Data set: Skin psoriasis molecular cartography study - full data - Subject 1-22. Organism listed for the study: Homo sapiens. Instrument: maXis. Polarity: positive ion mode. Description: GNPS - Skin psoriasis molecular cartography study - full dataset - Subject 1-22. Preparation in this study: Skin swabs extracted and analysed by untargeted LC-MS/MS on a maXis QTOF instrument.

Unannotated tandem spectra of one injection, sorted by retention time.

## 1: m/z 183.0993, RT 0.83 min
123.050	3,
123.080	4,
136.075	13,
147.041	3,
155.072	4,
159.966	4,
160.977	3,
165.052	14,
165.092	6,
183.100	100

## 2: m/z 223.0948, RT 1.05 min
99.082	9,
120.077	17,
120.094	9,
141.088	9,
145.084	11,
152.113	13,
168.097	11,
177.099	15,
187.103	11,
223.097	100

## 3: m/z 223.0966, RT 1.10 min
144.087	4,
145.102	4,
166.083	4,
187.056	4,
187.093	5,
205.101	4,
207.099	4,
207.121	5,
207.144	6,
223.096	100

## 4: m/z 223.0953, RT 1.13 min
89.059	9,
120.079	14,
121.023	6,
125.063	6,
137.057	5,
169.017	6,
201.983	5,
205.044	6,
205.114	12,
223.097	100

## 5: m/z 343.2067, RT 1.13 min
92.057	4,
99.046	5,
105.034	14,
105.062	4,
163.076	47,
164.077	4,
181.085	6,
183.098	100,
184.104	19,
341.270	6

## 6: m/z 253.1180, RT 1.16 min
115.077	16,
120.084	18,
121.037	26,
159.060	14,
181.048	16,
230.122	14,
235.040	18,
235.108	94,
236.107	34,
253.120	100

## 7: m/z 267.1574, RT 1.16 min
109.062	10,
110.976	10,
114.091	10,
153.054	14,
165.093	9,
179.061	10,
215.015	10,
249.141	12,
251.183	19,
267.154	100

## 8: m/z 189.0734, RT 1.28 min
95.048	8,
118.067	15,
121.026	8,
144.081	32,
146.059	100,
147.063	9,
170.057	12,
171.064	9,
173.084	17,
189.071	39

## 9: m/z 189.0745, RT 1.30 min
118.068	17,
125.099	12,
127.987	5,
144.079	26,
146.061	100,
147.064	12,
155.068	5,
170.065	15,
173.083	6,
189.074	49

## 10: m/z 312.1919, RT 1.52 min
89.059	5,
136.072	9,
139.052	5,
181.083	6,
199.097	5,
211.164	5,
221.168	9,
266.188	18,
267.186	5,
312.191	100

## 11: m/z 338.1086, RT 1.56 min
125.093	10,
131.068	9,
137.058	20,
179.065	9,
181.083	49,
183.102	30,
206.095	13,
249.150	9,
279.123	16,
338.106	100

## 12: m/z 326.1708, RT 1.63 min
114.089	12,
156.078	21,
157.080	10,
175.136	11,
181.090	25,
282.191	10,
309.227	29,
324.191	16,
324.240	14,
326.171	100

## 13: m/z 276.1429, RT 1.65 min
99.041	16,
116.031	17,
162.043	76,
223.135	18,
231.141	18,
241.136	14,
249.062	15,
259.113	24,
259.152	16,
276.145	100

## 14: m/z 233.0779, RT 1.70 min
128.076	5,
137.097	5,
139.079	10,
155.069	7,
180.049	5,
189.115	7,
199.097	8,
217.108	20,
217.138	9,
233.080	100

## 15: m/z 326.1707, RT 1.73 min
110.072	40,
156.075	45,
175.136	20,
184.111	15,
196.989	14,
239.198	14,
307.113	15,
309.228	41,
310.228	32,
326.168	100

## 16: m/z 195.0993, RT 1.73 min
99.080	12,
122.061	14,
131.068	17,
133.083	14,
139.040	7,
176.980	12,
177.128	12,
178.100	11,
179.089	12,
195.103	100

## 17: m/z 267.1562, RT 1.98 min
118.096	11,
139.042	14,
149.064	11,
153.017	11,
166.084	11,
169.084	13,
249.128	10,
249.153	21,
251.198	15,
267.156	100

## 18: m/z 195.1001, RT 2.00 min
91.057	17,
99.079	16,
101.057	24,
103.076	13,
107.082	12,
108.043	11,
109.103	18,
135.086	16,
177.089	16,
195.101	100

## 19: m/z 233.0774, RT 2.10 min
97.062	12,
125.096	12,
151.079	9,
155.069	11,
188.126	10,
197.109	9,
199.139	9,
205.060	10,
217.108	24,
233.077	100

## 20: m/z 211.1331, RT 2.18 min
99.044	80,
105.032	57,
121.029	25,
149.061	100,
151.039	23,
152.113	20,
153.091	81,
169.121	35,
193.125	43,
211.130	65

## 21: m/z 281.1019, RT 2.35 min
223.096	61,
259.065	60,
263.093	95,
264.130	59,
265.101	52,
265.141	100,
268.071	60,
277.072	51,
279.132	94,
281.101	95

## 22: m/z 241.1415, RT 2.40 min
84.043	5,
86.095	3,
125.095	3,
132.103	6,
189.127	3,
197.128	17,
205.124	5,
207.141	5,
223.132	6,
241.140	100

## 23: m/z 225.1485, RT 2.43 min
85.027	24,
109.100	26,
123.117	76,
139.049	15,
149.096	34,
189.127	15,
207.137	100,
208.144	19,
209.119	17,
225.150	65

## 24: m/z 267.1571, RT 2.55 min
141.090	5,
174.099	5,
193.087	4,
209.114	7,
231.133	7,
249.113	20,
249.151	12,
250.113	5,
251.122	4,
267.156	100

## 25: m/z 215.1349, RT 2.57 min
101.060	6,
109.109	6,
123.077	9,
151.121	6,
154.122	6,
155.110	13,
197.120	12,
199.101	9,
211.089	7,
215.138	100

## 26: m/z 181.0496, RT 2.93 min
87.042	2,
91.068	2,
93.029	2,
121.069	2,
123.044	2,
135.075	2,
138.027	2,
156.050	2,
163.112	2,
181.051	100

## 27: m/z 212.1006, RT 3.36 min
105.033	27,
106.037	2,
149.060	100,
150.063	11

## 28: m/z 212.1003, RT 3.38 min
105.033	33,
106.037	2,
149.060	100,
150.063	11

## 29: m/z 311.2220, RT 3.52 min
125.096	92,
155.103	55,
167.141	62,
175.114	61,
257.187	59,
275.199	100,
291.146	54,
291.195	58,
293.213	86,
309.171	78

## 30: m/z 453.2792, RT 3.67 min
155.071	3,
191.102	2,
267.159	2,
399.207	2,
433.248	4,
435.267	6,
436.272	2,
437.228	3,
451.265	48,
453.282	100

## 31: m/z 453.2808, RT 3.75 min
239.089	2,
267.160	2,
351.222	2,
353.229	2,
417.264	2,
433.254	5,
435.270	8,
451.180	1,
451.265	42,
453.281	100

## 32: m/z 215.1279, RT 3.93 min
107.085	21,
109.099	14,
111.042	19,
123.079	16,
133.102	83,
151.114	100,
169.124	59,
170.123	14,
179.109	16,
193.045	14

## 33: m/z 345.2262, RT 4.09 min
145.103	38,
155.108	67,
159.118	32,
163.114	69,
165.126	31,
249.186	100,
291.193	30,
293.212	37,
309.206	52,
327.218	91

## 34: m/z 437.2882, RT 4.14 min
135.079	2,
159.103	2,
183.100	3,
377.227	4,
417.259	4,
419.272	8,
421.212	2,
435.240	15,
435.271	34,
437.286	100

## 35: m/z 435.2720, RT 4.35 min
155.070	7,
209.082	5,
213.112	4,
231.124	4,
291.196	4,
401.218	8,
417.262	13,
433.212	18,
433.258	15,
435.271	100

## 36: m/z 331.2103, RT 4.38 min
97.063	9,
107.082	11,
137.057	12,
149.059	91,
167.066	13,
168.059	10,
209.114	11,
251.165	33,
315.184	12,
331.210	100

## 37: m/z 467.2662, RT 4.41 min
165.090	13,
179.105	11,
291.157	12,
351.178	19,
430.251	12,
449.259	28,
450.261	12,
465.204	25,
465.273	52,
467.267	100

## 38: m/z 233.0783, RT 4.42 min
125.095	15,
129.084	6,
141.092	6,
153.091	6,
171.137	8,
189.109	7,
217.108	18,
217.143	100,
218.149	13,
233.079	60

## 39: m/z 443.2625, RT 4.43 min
143.105	43,
149.096	42,
181.121	41,
189.113	49,
205.123	40,
391.251	51,
407.240	48,
409.256	100,
425.219	39,
441.243	55

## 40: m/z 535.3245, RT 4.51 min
227.160	6,
261.110	5,
419.233	6,
477.281	6,
500.323	5,
517.319	8,
519.336	9,
533.270	19,
533.310	37,
535.323	100

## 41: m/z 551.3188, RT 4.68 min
251.123	16,
290.211	32,
308.218	19,
333.165	14,
335.184	20,
382.253	19,
407.208	10,
549.297	72,
549.372	100,
551.318	96

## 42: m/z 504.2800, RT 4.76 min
125.096	29,
143.105	22,
189.112	19,
227.125	100,
228.130	19,
245.139	26,
299.146	32,
467.260	22,
469.244	92,
470.255	21

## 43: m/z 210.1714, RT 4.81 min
97.064	12,
100.097	19,
105.032	18,
133.108	17,
149.061	100,
167.068	11,
175.142	11,
177.053	11,
191.102	12,
193.157	13

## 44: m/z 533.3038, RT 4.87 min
245.141	13,
335.180	15,
419.240	38,
461.249	13,
477.280	19,
477.312	16,
495.330	13,
517.318	12,
531.292	29,
533.308	100

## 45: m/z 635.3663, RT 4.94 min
227.126	91,
387.236	25,
413.213	28,
415.232	26,
419.235	29,
475.260	42,
583.315	25,
599.339	46,
617.351	48,
633.353	100

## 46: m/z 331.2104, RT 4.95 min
105.032	15,
149.059	77,
150.065	9,
167.076	8,
190.116	7,
277.218	8,
279.235	13,
313.222	9,
314.198	10,
331.208	100

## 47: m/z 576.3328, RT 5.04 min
227.129	49,
245.140	39,
413.218	30,
463.262	38,
521.333	27,
539.361	37,
541.297	31,
559.310	36,
559.353	39,
576.330	100

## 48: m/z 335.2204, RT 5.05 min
137.060	6,
149.058	5,
167.070	6,
201.150	6,
225.100	7,
317.214	10,
318.179	6,
319.239	5,
333.164	5,
335.218	100

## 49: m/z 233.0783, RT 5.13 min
127.077	4,
150.076	5,
157.127	4,
161.066	4,
163.071	5,
187.133	4,
200.090	5,
215.125	6,
217.106	24,
233.078	100

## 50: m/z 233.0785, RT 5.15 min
111.114	5,
135.120	5,
171.130	5,
199.137	6,
207.051	6,
215.062	5,
215.130	5,
217.106	26,
231.247	10,
233.081	100

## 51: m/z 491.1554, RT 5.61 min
105.033	14,
149.060	20,
160.993	4,
215.023	3,
334.097	100,
335.101	9,
371.082	8,
389.094	5,
475.108	16,
476.112	4

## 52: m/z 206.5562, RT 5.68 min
93.074	6,
105.034	100,
107.046	4,
160.985	5,
164.146	4,
174.140	6,
194.972	7,
195.046	7,
197.012	26,
204.055	5

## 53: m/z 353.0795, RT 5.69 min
95.084	30,
173.153	22,
175.148	21,
255.153	27,
263.210	22,
335.227	40,
351.214	81,
351.257	28,
351.317	23,
353.080	100

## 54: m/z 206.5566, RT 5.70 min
105.034	100,
106.038	13,
124.132	9,
147.116	14,
149.098	11,
163.005	16,
179.142	10,
184.007	23,
197.011	10,
204.057	13

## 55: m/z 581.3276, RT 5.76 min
171.099	4,
267.157	14,
268.159	4,
337.101	9,
363.215	3,
393.225	8,
421.219	6,
578.347	6,
579.347	31,
581.327	100

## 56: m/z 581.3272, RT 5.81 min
227.126	10,
267.156	23,
337.100	8,
421.220	6,
455.229	7,
578.339	9,
579.266	8,
579.304	8,
579.350	35,
581.330	100

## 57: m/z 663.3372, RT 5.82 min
227.131	5,
249.108	8,
337.104	3,
437.213	6,
438.235	2,
475.231	10,
476.238	3,
661.313	2,
661.390	7,
663.335	100

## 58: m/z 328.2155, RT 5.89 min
149.059	15,
163.077	12,
164.079	10,
169.198	9,
231.232	26,
248.257	21,
293.210	100,
294.222	17,
311.227	9,
326.341	31

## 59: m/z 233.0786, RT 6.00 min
117.053	4,
151.078	9,
189.097	4,
192.170	5,
199.135	4,
211.121	5,
213.110	4,
215.147	3,
217.106	27,
233.078	100

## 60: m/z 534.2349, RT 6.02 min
105.036	4,
149.060	100,
150.064	7,
193.085	20,
307.118	41,
308.121	9,
351.145	11,
531.359	8,
532.374	8,
534.235	8
